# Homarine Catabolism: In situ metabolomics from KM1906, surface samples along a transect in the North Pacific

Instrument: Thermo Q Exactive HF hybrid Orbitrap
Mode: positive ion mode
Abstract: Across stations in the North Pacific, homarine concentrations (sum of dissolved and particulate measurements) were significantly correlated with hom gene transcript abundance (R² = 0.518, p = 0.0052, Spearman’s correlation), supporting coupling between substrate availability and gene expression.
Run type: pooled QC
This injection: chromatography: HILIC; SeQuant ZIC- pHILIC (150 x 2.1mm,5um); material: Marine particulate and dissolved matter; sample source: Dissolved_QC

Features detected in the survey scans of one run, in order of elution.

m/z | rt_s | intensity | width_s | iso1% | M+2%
186.066 | 202 | 5.0e4 | 39 | - | -
151.050 | 202 | 4.3e4 | 22 | - | -
108.045 | 202 | 3.2e4 | 38 | - | -
121.053 | 202 | 3.1e4 | 11 | - | -
84.056 | 202 | 2.5e4 | 28 | - | -
275.278 | 202 | 2.3e4 | 17 | - | -
173.092 | 202 | 2.0e4 | 15 | - | -
369.135 | 203 | 3.5e4 | 34 | - | -
216.096 | 203 | 2.9e4 | 59 | - | -
318.301 | 203 | 2.7e4 | 37 | - | -
158.081 | 203 | 2.5e4 | 64 | - | -
131.163 | 203 | 2.5e4 | 74 | - | -
154.050 | 203 | 2.3e4 | 9 | - | -
87.056 | 203 | 3.9e4 | 182 | - | -
536.166 | 203 | 2.8e4 | 77 | - | -
337.330 | 203 | 2.8e4 | 23 | - | -
123.081 | 203 | 2.4e4 | 20 | - | -
117.066 | 203 | 2.2e4 | 10 | - | -
264.160 | 203 | 2.1e4 | 29 | - | -
130.006 | 204 | 3.7e4 | 25 | - | -
350.327 | 204 | 2.4e4 | 15 | - | -
138.092 | 204 | 2.2e4 | 12 | - | -
157.142 | 204 | 1.9e4 | 9 | - | -
229.073 | 204 | 1.9e4 | 19 | - | -
381.384 | 204 | 1.9e4 | 12 | - | -
139.112 | 204 | 1.8e4 | 9 | - | -
234.918 | 204 | 1.8e4 | 10 | - | -
93.045 | 205 | 4.1e4 | 37 | - | -
300.170 | 205 | 3.6e4 | 19 | - | -
424.363 | 205 | 3.0e4 | 39 | - | -
256.166 | 205 | 2.3e4 | 9 | - | -
140.071 | 205 | 2.0e4 | 8 | - | -
185.165 | 205 | 1.8e4 | 10 | - | -
141.114 | 206 | 1.0e5 | 27 | - | -
222.950 | 206 | 2.8e4 | 16 | - | -
157.086 | 206 | 2.3e4 | 35 | - | -
114.105 | 206 | 2.3e4 | 9 | - | -
141.091 | 206 | 2.2e4 | 5 | - | -
251.991 | 207 | 2.6e4 | 86 | - | -
200.238 | 207 | 2.3e4 | 18 | - | -
382.877 | 207 | 1.9e4 | 10 | - | -
93.070 | 207 | 1.8e4 | 8 | - | -
159.031 | 208 | 2.4e4 | 52 | - | -
167.082 | 208 | 2.2e4 | 12 | - | -
278.212 | 208 | 1.8e4 | 8 | - | -
126.055 | 209 | 5.3e4 | 28 | - | -
105.070 | 209 | 2.5e4 | 23 | - | -
102.056 | 209 | 2.4e4 | 6 | - | -
216.160 | 209 | 2.2e4 | 35 | - | -
155.107 | 209 | 2.1e4 | 20 | - | -
352.322 | 209 | 2.0e4 | 8 | - | -
217.089 | 210 | 3.1e4 | 181 | - | -
357.968 | 210 | 2.7e4 | 36 | - | -
235.081 | 210 | 2.3e4 | 11 | - | -
356.280 | 210 | 2.2e4 | 17 | - | -
182.191 | 210 | 2.2e4 | 34 | - | -
133.106 | 210 | 2.1e4 | 12 | - | -
116.053 | 210 | 1.8e4 | 15 | - | -
278.203 | 211 | 1.9e4 | 9 | - | -
231.123 | 212 | 2.6e4 | 93 | - | -
165.066 | 213 | 5.8e4 | 39 | - | -
81.071 | 213 | 2.9e4 | 28 | - | -
130.053 | 213 | 2.5e4 | 27 | - | -
229.119 | 213 | 2.3e4 | 33 | - | -
260.151 | 213 | 2.2e4 | 23 | - | -
154.086 | 214 | 4.1e4 | 30 | - | -
236.952 | 214 | 3.8e4 | 23 | - | -
284.295 | 214 | 2.8e4 | 71 | - | -
240.066 | 214 | 2.3e4 | 28 | - | -
165.139 | 214 | 2.3e4 | 18 | - | -
126.075 | 214 | 2.2e4 | 21 | - | -
432.239 | 214 | 2.0e4 | 6 | - | -
167.987 | 215 | 2.9e4 | 14 | - | -
61.049 | 215 | 2.8e4 | 108 | - | -
84.045 | 215 | 2.5e4 | 68 | - | -
258.280 | 215 | 2.3e4 | 63 | - | -
166.087 | 215 | 2.2e4 | 32 | - | -
150.113 | 216 | 8.2e4 | 33 | - | -
206.140 | 216 | 3.0e4 | 65 | - | -
207.090 | 216 | 2.6e4 | 40 | - | -
236.074 | 216 | 2.5e4 | 34 | - | -
183.018 | 216 | 2.3e4 | 18 | - | -
382.131 | 216 | 2.3e4 | 6 | - | -
452.296 | 216 | 1.8e4 | 10 | - | -
166.050 | 217 | 6.4e4 | 51 | - | -
358.234 | 217 | 2.4e4 | 22 | - | -
183.102 | 217 | 2.2e4 | 59 | - | -
117.067 | 217 | 2.0e4 | 9 | - | -
239.128 | 217 | 2.0e4 | 6 | - | -
184.109 | 217 | 2.0e4 | 5 | - | -
162.066 | 217 | 3.3e4 | 64 | - | -
153.077 | 217 | 2.3e4 | 10 | - | -
139.076 | 217 | 2.3e4 | 20 | - | -
75.094 | 217 | 2.3e4 | 61 | - | -
127.112 | 217 | 2.1e4 | 18 | - | -
330.264 | 217 | 2.1e4 | 17 | - | -
416.374 | 217 | 2.0e4 | 8 | - | -
127.050 | 218 | 6.9e4 | 22 | - | -
243.207 | 218 | 3.1e4 | 178 | - | -
212.212 | 218 | 2.8e4 | 124 | - | -
123.117 | 218 | 2.8e4 | 116 | - | -
256.166 | 218 | 2.3e4 | 12 | - | -
209.102 | 218 | 2.1e4 | 14 | - | -
300.202 | 218 | 2.1e4 | 13 | - | -
336.311 | 218 | 2.1e4 | 21 | - | -
399.892 | 218 | 2.1e4 | 16 | - | -
125.037 | 219 | 5.8e4 | 34 | - | -
111.081 | 219 | 2.5e4 | 34 | - | -
173.092 | 219 | 2.3e4 | 13 | - | -
170.154 | 219 | 2.2e4 | 4 | - | -
140.071 | 219 | 1.9e4 | 9 | - | -
126.066 | 219 | 1.9e4 | 10 | - | -
188.966 | 220 | 4.7e4 | 13 | - | -
227.201 | 220 | 3.4e4 | 39 | - | -
304.248 | 220 | 2.4e4 | 11 | - | -
148.040 | 220 | 2.4e4 | 17 | - | -
88.051 | 220 | 2.2e4 | 7 | - | -
111.045 | 220 | 2.0e4 | 15 | - | -
141.114 | 221 | 1.0e5 | 12 | - | -
424.264 | 221 | 9.1e4 | 332 | - | -
371.327 | 221 | 4.6e4 | 190 | - | -
145.097 | 221 | 4.2e4 | 38 | - | -
190.964 | 221 | 4.1e4 | 22 | - | -
664.462 | 221 | 3.0e4 | 165 | - | -
437.374 | 221 | 2.8e4 | 94 | - | -
394.353 | 221 | 2.8e4 | 53 | - | -
337.330 | 221 | 2.4e4 | 8 | - | -
239.150 | 221 | 2.3e4 | 50 | - | -
272.259 | 221 | 2.1e4 | 12 | - | -
77.039 | 221 | 2.1e4 | 17 | - | -
140.986 | 221 | 2.0e4 | 26 | - | -
197.129 | 221 | 1.8e4 | 12 | - | -
315.301 | 222 | 6.0e4 | 28 | - | -
474.894 | 222 | 3.3e4 | 53 | - | -
101.108 | 222 | 2.7e4 | 185 | - | -
203.184 | 222 | 2.7e4 | 95 | - | -
79.042 | 222 | 2.1e4 | 20 | - | -
202.964 | 222 | 2.0e4 | 21 | - | -
99.068 | 223 | 5.2e4 | 24 | - | -
158.137 | 223 | 2.3e4 | 14 | - | -
228.123 | 223 | 2.1e4 | 26 | - | -
219.048 | 223 | 2.0e4 | 15 | - | -
135.117 | 223 | 1.8e4 | 8 | - | -
117.042 | 224 | 2.4e4 | 19 | - | -
115.076 | 224 | 2.4e4 | 6 | - | -
157.170 | 224 | 2.0e4 | 6 | - | -
178.123 | 225 | 4.0e4 | 102 | - | -
275.233 | 225 | 2.1e4 | 5 | - | -
186.197 | 225 | 2.0e4 | 13 | - | -
399.359 | 225 | 1.8e4 | 8 | - | -
150.085 | 226 | 7.2e4 | 33 | - | -
136.040 | 226 | 3.9e4 | 23 | - | -
246.134 | 226 | 3.3e4 | 33 | - | -
159.999 | 226 | 2.3e4 | 24 | - | -
229.073 | 226 | 2.2e4 | 18 | - | -
222.113 | 226 | 1.9e4 | 12 | - | -
161.005 | 227 | 4.7e4 | 18 | - | -
60.058 | 227 | 3.3e4 | 21 | - | -
312.041 | 227 | 2.5e4 | 47 | - | -
262.238 | 227 | 2.4e4 | 17 | - | -
116.035 | 227 | 2.4e4 | 9 | - | -
275.278 | 227 | 2.3e4 | 37 | - | -
171.102 | 227 | 1.9e4 | 7 | - | -
230.248 | 228 | 9.7e4 | 51 | 19 | -
218.073 | 228 | 4.7e4 | 35 | - | -
72.045 | 228 | 2.2e4 | 28 | - | -
181.015 | 229 | 6.4e4 | 271 | - | -
391.961 | 229 | 3.7e4 | 91 | - | -
131.082 | 229 | 2.5e4 | 59 | - | -
241.149 | 229 | 2.3e4 | 30 | - | -
198.113 | 229 | 2.2e4 | 15 | - | -
193.159 | 229 | 2.0e4 | 22 | - | -
65.027 | 229 | 1.8e4 | 12 | - | -
196.091 | 230 | 6.0e4 | 38 | - | -
322.911 | 230 | 2.1e4 | 12 | - | -
469.939 | 230 | 2.1e4 | 15 | - | -
182.191 | 230 | 2.0e4 | 22 | - | -
153.077 | 230 | 1.9e4 | 6 | - | -
460.270 | 230 | 1.9e4 | 20 | - | -
400.992 | 230 | 1.9e4 | 6 | - | -
380.338 | 230 | 1.8e4 | 19 | - | -
117.103 | 230 | 2.1e4 | 14 | - | -
194.006 | 230 | 2.0e4 | 10 | - | -
204.066 | 231 | 2.4e4 | 47 | - | -
369.429 | 231 | 2.2e4 | 43 | - | -
196.013 | 231 | 2.0e4 | 5 | - | -
336.311 | 231 | 1.8e4 | 9 | - | -
184.108 | 232 | 1.8e4 | 12 | - | -
101.060 | 233 | 1.9e4 | 5 | - | -
162.055 | 235 | 4.8e4 | 35 | - | -
140.046 | 235 | 2.7e4 | 26 | - | -
159.031 | 235 | 2.4e4 | 92 | - | -
235.108 | 235 | 2.0e4 | 38 | - | -
157.170 | 235 | 1.8e4 | 8 | - | -
191.164 | 236 | 2.2e4 | 22 | - | -
202.217 | 236 | 2.1e4 | 33 | - | -
127.076 | 236 | 2.1e4 | 11 | - | -
170.998 | 236 | 1.8e4 | 19 | - | -
428.276 | 237 | 2.5e4 | 97 | - | -
416.374 | 237 | 1.9e4 | 9 | - | -
